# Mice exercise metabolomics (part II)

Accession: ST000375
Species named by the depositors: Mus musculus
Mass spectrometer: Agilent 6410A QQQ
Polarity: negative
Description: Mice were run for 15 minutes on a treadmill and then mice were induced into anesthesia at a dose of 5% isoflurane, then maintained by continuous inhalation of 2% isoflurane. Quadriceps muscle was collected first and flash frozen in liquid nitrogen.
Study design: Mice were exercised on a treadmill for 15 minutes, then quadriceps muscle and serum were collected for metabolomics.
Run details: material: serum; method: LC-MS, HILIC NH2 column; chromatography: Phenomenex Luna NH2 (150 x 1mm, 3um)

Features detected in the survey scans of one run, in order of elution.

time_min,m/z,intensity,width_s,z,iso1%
25.91,352.863,9.3e2,28,-,-
25.91,212.936,9.0e2,58,-,-
25.93,195.813,1.3e3,11,-,-
25.93,318.889,9.9e2,8,-,-
25.93,253.026,7.4e2,19,-,-
25.96,214.919,2.1e3,59,-,-
25.96,255.824,9.5e2,13,-,-
25.96,174.064,9.2e2,30,-,-
25.98,176.052,1.6e3,37,-,-
25.98,365.895,9.0e2,58,-,-
25.98,171.145,8.0e2,10,-,-
25.98,152.945,7.6e2,20,-,-
26.00,197.814,1.9e3,49,-,-
26.00,260.924,1.4e3,25,-,-
26.00,219.853,1.1e3,20,-,-
26.00,475.845,1.1e3,52,-,-
26.00,299.825,1.0e3,9,-,-
26.00,193.059,8.2e2,16,-,-
26.01,338.899,1.6e3,13,1,25
26.01,157.126,1.5e3,21,-,-
26.01,261.060,1.3e3,55,-,-
26.01,137.940,6.9e2,16,-,-
26.05,290.909,1.1e3,37,-,-
26.06,299.823,8.0e2,8,-,-
26.08,191.026,7.2e2,11,-,-
26.11,285.103,1.5e3,33,-,-
26.11,261.064,1.1e3,23,-,-
26.11,473.848,7.7e2,26,-,-
26.13,230.919,8.4e2,14,-,-
26.15,260.927,1.3e3,15,-,-
26.15,171.143,9.1e2,16,-,-
26.16,289.914,1.1e3,49,-,-
26.16,318.891,8.2e2,9,-,-
26.18,162.846,1.2e3,12,-,-
26.18,199.811,9.8e2,34,-,-
26.20,274.888,1.2e3,18,-,-
26.20,156.953,1.2e3,20,-,-
26.20,186.982,7.7e2,13,-,-
26.20,476.847,7.3e2,27,-,-
26.20,268.909,6.8e2,14,-,-
26.21,155.955,1.8e3,11,-,-
26.21,880.025,6.9e2,87,-,-
26.23,255.829,1.2e3,15,-,-
26.23,442.877,1.0e3,29,-,-
26.23,578.822,9.0e2,14,-,-
26.23,370.875,8.8e2,11,-,-
26.25,195.818,1.5e3,33,-,-
26.25,380.910,1.1e3,35,-,-
26.26,214.919,1.9e3,5,-,-
26.26,395.871,9.6e2,8,-,-
26.26,230.920,8.1e2,7,-,-
26.28,338.903,1.7e3,39,-,-
26.28,208.076,1.2e3,42,-,-
26.30,339.037,7.6e2,24,-,-
26.31,439.877,8.0e2,17,-,-
26.35,370.872,9.9e2,38,-,-
26.36,287.917,2.2e3,25,-,-
26.36,157.131,1.5e3,29,-,-
26.36,152.943,7.8e2,11,-,-
26.40,248.978,1.7e3,56,-,-
26.40,313.918,1.3e3,31,-,-
26.40,198.963,1.0e3,11,-,-
26.40,293.900,7.5e2,5,-,-
26.41,329.928,1.2e3,118,-,-
26.41,59.019,7.4e2,11,-,-
26.43,209.938,2.0e3,14,-,-
26.43,272.886,1.8e3,13,-,-
26.43,318.890,8.8e2,20,-,-
26.43,177.045,8.6e2,6,-,-
26.45,272.891,1.7e3,30,-,-
26.45,260.923,1.4e3,18,-,-
26.45,162.845,1.1e3,18,-,-
26.45,209.072,8.9e2,8,-,-
26.45,230.923,8.9e2,8,-,-
26.45,186.981,8.0e2,7,-,-
26.45,134.900,7.9e2,8,-,-
26.45,221.849,7.9e2,45,-,-
26.46,249.043,1.9e3,17,-,-
26.46,276.937,1.5e3,40,-,-
26.46,398.868,9.7e2,14,-,-
26.46,285.054,7.2e2,10,-,-
26.48,313.912,1.5e3,11,-,-
26.48,255.827,1.4e3,13,-,-
26.48,174.063,6.9e2,7,-,-
26.50,214.920,2.0e3,14,-,-
26.50,283.270,1.5e3,44,-,-
26.50,257.824,1.2e3,42,-,-
26.50,414.878,9.7e2,16,-,-
26.50,339.041,9.4e2,17,-,-
26.51,176.050,1.6e3,8,-,-
26.51,195.815,1.5e3,14,-,-
26.51,116.968,7.5e2,5,-,-
26.53,439.881,9.6e2,24,-,-
26.55,160.848,1.3e3,44,-,-
26.56,311.920,1.4e3,9,-,-
26.58,338.906,1.4e3,29,-,-
26.58,198.967,1.3e3,14,-,-
26.58,474.849,1.3e3,11,-,-
26.58,194.924,1.3e3,6,-,-
26.60,332.926,2.0e3,30,-,-
26.60,274.890,1.3e3,40,-,-
26.60,380.914,1.1e3,22,-,-
26.61,115.081,1.0e3,49,-,-
26.63,331.927,1.4e3,14,-,-
26.63,248.052,7.0e2,17,-,-
26.65,259.929,1.7e3,11,-,-
26.65,440.879,1.6e3,22,-,-
26.65,285.059,8.4e2,10,-,-
26.66,197.819,2.0e3,7,-,-
26.66,209.943,2.0e3,9,-,-
26.66,157.132,1.6e3,12,-,-
26.66,285.105,1.3e3,24,-,-
26.66,143.118,7.9e2,15,-,-
26.68,396.878,2.1e3,10,-,-
26.68,310.913,1.9e3,12,-,-
26.68,199.818,1.1e3,16,-,-
26.70,283.276,1.4e3,13,-,-
26.70,477.273,1.1e3,9,-,-
26.70,329.932,1.0e3,8,-,-
26.70,164.848,7.7e2,9,-,-
26.71,297.833,1.9e3,5,-,-
26.71,174.068,1.2e3,25,-,-
26.71,59.020,8.5e2,10,-,-
26.73,335.912,1.9e3,18,-,-
26.73,299.827,1.5e3,27,-,-
26.73,171.146,1.4e3,11,-,-
26.73,196.913,1.4e3,25,-,-
26.73,230.925,8.1e2,11,-,-
26.73,253.028,8.0e2,10,-,-
26.73,192.079,7.7e2,11,-,-
26.73,472.255,7.1e2,27,-,-
26.75,195.824,1.8e3,8,-,-
26.75,503.285,1.7e3,16,-,-
26.75,260.929,1.4e3,23,-,-
26.75,157.137,1.3e3,8,-,-
26.75,289.918,1.1e3,15,-,-
26.75,325.031,8.9e2,8,-,-
26.75,268.917,7.6e2,10,-,-
26.76,449.296,9.8e2,6,-,-
26.76,211.941,9.7e2,11,-,-
26.76,663.363,9.0e2,13,-,-
26.78,219.857,1.9e3,10,-,-
26.78,299.833,1.7e3,10,-,-
26.78,311.923,1.4e3,8,-,-
26.80,208.084,1.3e3,12,-,-
26.80,193.070,1.2e3,9,-,-
26.81,162.852,1.4e3,8,-,-
26.81,196.919,1.4e3,8,-,-
26.81,171.152,1.2e3,11,-,-
26.81,505.283,1.1e3,34,-,-
26.81,143.122,9.6e2,8,-,-
26.81,504.295,8.9e2,12,-,-
26.81,173.090,7.4e2,9,-,-
26.81,212.942,7.2e2,5,-,-
26.83,477.267,1.5e3,9,-,-
26.83,331.931,1.1e3,17,-,-
26.83,446.254,7.6e2,16,-,-
26.83,407.288,7.0e2,6,-,-
26.83,502.272,6.8e2,13,-,-
26.85,390.261,8.1e2,34,-,-
26.85,463.273,7.2e2,18,-,-
26.86,219.854,1.5e3,25,-,-
26.86,171.146,1.5e3,4,-,-
26.86,221.851,1.2e3,8,-,-
26.86,329.934,9.6e2,6,-,-
26.86,177.046,9.1e2,13,-,-
26.86,315.261,8.8e2,11,-,-
26.86,591.331,7.7e2,17,-,-
26.86,490.295,7.3e2,9,-,-
26.88,311.916,1.2e3,40,-,-
26.88,256.243,8.3e2,4,-,-
26.88,344.985,6.9e2,7,-,-
26.90,197.815,1.9e3,7,-,-
26.90,330.985,1.7e3,14,-,-
26.90,314.913,1.6e3,29,1,29
26.90,162.845,1.6e3,7,-,-
26.90,635.362,1.5e3,56,1,37
26.90,280.989,1.2e3,4,-,-
26.90,661.379,1.0e3,24,1,53
26.90,177.051,1.0e3,16,-,-
26.90,499.291,1.0e3,18,-,-
26.90,486.261,8.5e2,24,-,-
26.90,475.309,8.2e2,8,-,-
26.91,449.297,1.5e3,21,-,-
26.91,529.299,1.3e3,20,-,-
26.91,517.283,9.9e2,28,-,-
26.91,253.023,9.7e2,22,-,-
26.91,663.356,9.5e2,50,-,-
26.91,407.281,8.8e2,25,-,-
26.91,519.278,8.8e2,29,-,-
26.91,198.961,8.7e2,25,-,-
26.91,681.354,7.7e2,15,-,-
26.91,434.297,7.5e2,8,-,-
26.93,380.987,1.8e3,14,-,-
26.93,513.303,1.1e3,33,-,-
26.93,473.282,9.3e2,14,-,-
26.93,230.998,8.1e2,11,-,-
26.93,665.348,7.2e2,20,-,-
26.93,423.284,6.8e2,18,-,-
26.95,214.923,1.6e3,33,-,-
